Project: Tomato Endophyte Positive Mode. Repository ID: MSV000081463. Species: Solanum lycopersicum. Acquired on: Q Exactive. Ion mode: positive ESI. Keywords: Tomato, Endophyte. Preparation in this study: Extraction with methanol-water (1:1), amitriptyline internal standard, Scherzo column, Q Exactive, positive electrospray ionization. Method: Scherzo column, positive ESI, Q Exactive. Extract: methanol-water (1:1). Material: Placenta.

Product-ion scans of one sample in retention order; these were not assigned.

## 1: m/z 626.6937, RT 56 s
strong (>30%): 122.9247 206.8864 290.8474

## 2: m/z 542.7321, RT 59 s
strong (>30%): 122.9247 206.8863
medium (5-30%): 290.8473

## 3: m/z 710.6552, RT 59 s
strong (>30%): 122.9247 206.8863 290.8473

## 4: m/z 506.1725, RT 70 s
strong (>30%): 84.0446 130.0501 148.0607
medium (5-30%): 102.0552

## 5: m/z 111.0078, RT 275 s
strong (>30%): 83.0495 111.0079

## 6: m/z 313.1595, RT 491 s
strong (>30%): 120.0810 313.1620
medium (5-30%): 295.1515
weak (<5%): 166.0866

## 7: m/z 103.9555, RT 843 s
strong (>30%): 86.0966 87.0442
medium (5-30%): 86.0602 87.0998

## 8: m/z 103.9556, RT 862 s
strong (>30%): 87.0443
medium (5-30%): 86.0602 86.0966

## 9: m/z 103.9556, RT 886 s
strong (>30%): 86.0603 87.0442
weak (<5%): 76.0501 86.0963

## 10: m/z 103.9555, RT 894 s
strong (>30%): 87.0443
medium (5-30%): 86.0602

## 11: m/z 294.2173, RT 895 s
strong (>30%): 249.1603 294.2172
medium (5-30%): 125.0714 137.0710 221.1657

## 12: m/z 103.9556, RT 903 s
strong (>30%): 87.0441
medium (5-30%): 86.0603 96.0858

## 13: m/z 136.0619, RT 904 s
strong (>30%): 136.0621
medium (5-30%): 91.0544
weak (<5%): 83.9685

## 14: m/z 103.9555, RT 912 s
strong (>30%): 87.0443
medium (5-30%): 73.0252 80.9399 86.0602

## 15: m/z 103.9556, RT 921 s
strong (>30%): 87.0443
medium (5-30%): 80.9402 86.0602 103.9556
